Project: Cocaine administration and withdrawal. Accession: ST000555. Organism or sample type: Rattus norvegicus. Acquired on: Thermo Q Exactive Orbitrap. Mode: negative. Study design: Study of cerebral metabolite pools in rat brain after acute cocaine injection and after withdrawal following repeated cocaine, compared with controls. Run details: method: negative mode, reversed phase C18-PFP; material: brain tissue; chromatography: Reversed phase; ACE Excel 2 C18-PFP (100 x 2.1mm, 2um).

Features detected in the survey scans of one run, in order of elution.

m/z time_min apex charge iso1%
367.1 0.75 1.2e4 - -
723.9 0.75 7.2e3 1 51
225.1 0.76 2.4e4 - -
233.2 0.76 1.5e4 1 19
242.1 0.76 7.7e3 - -
163.1 0.76 6.2e3 - -
473.9 0.76 1.1e4 1 26
649.1 0.76 8.0e3 1 44
421.1 0.76 7.3e3 - -
408.0 0.77 3.1e4 1 18
144.1 0.77 1.8e4 - -
478.8 0.77 6.4e3 1 35
230.2 0.77 5.9e3 - -
278.1 0.78 1.5e4 - -
531.8 0.78 1.3e4 1 25
648.1 0.78 9.4e3 - -
160.1 0.78 8.0e3 - -
448.2 0.78 7.4e3 - -
274.2 0.78 5.6e3 - -
251.1 0.78 2.5e4 - -
299.0 0.78 1.6e4 1 28
351.1 0.78 1.3e4 - -
196.1 0.78 1.1e4 - -
296.2 0.78 6.9e3 - -
267.2 0.78 6.4e3 - -
275.1 0.78 5.7e3 - -
756.7 0.79 2.2e4 1 44
239.2 0.79 1.1e4 - -
510.0 0.79 6.7e3 - -
794.9 0.79 5.6e3 - -
335.1 0.80 2.6e4 - -
658.1 0.80 1.6e4 - -
485.0 0.80 1.4e4 - -
760.1 0.80 1.2e4 - -
424.5 0.80 8.2e3 - -
262.0 0.80 7.3e3 - -
346.1 0.80 6.2e3 - -
548.3 0.80 5.6e3 - -
256.1 0.81 4.1e4 - -
383.2 0.81 3.2e4 1 15
425.0 0.81 2.7e4 - -
549.0 0.81 2.6e4 1 34
845.0 0.81 2.0e4 1 26
601.2 0.81 1.9e4 1 23
839.2 0.81 1.0e4 - -
181.1 0.81 9.8e3 - -
194.2 0.81 7.6e3 - -
162.0 0.81 7.1e3 - -
564.9 0.81 6.9e3 - -
892.9 0.82 3.7e4 1 46
886.0 0.82 1.5e4 1 19
201.1 0.82 1.2e4 - -
382.0 0.82 1.0e4 - -
288.2 0.82 9.1e3 - -
372.1 0.82 7.7e3 - -
443.0 0.82 7.4e3 - -
321.2 0.82 6.2e3 - -
292.1 0.82 6.3e3 - -
197.1 0.83 3.2e4 1 14
325.2 0.83 1.2e4 - -
196.1 0.83 1.0e4 - -
238.1 0.83 9.1e3 - -
647.0 0.83 8.7e3 - -
127.1 0.83 5.8e3 - -
236.1 0.84 1.9e4 - -
266.1 0.84 1.3e4 - -
422.3 0.84 6.7e3 1 29
125.0 0.84 6.6e3 - -
206.1 0.85 1.1e4 - -
215.1 0.85 1.0e4 - -
359.2 0.85 2.1e4 1 19
763.2 0.85 1.8e4 1 32
839.2 0.85 1.3e4 1 39
276.1 0.85 1.3e4 - -
845.1 0.85 7.9e3 1 51
820.1 0.85 7.5e3 - -
703.0 0.85 6.4e3 1 32
605.0 0.86 1.3e4 - -
587.0 0.86 9.3e3 - -
332.1 0.86 7.8e3 - -
545.3 0.86 7.5e3 - -
710.9 0.86 7.1e3 - -
245.2 0.87 9.9e3 1 21
455.9 0.87 9.7e3 1 27
901.1 0.87 6.1e3 1 54
868.1 0.87 6.1e3 - -
386.9 0.88 2.3e4 1 30
262.0 0.88 1.9e4 - -
382.2 0.88 1.7e4 - -
414.0 0.88 1.0e4 - -
228.0 0.88 8.8e3 - -
838.3 0.88 8.0e3 - -
172.1 0.88 1.2e4 - -
237.1 0.88 8.2e3 - -
208.1 0.88 6.3e3 - -
288.2 0.88 6.2e3 - -
318.1 0.89 1.0e4 1 25
260.0 0.90 7.1e3 - -
354.1 0.90 5.7e3 - -
540.2 0.92 1.9e4 1 19
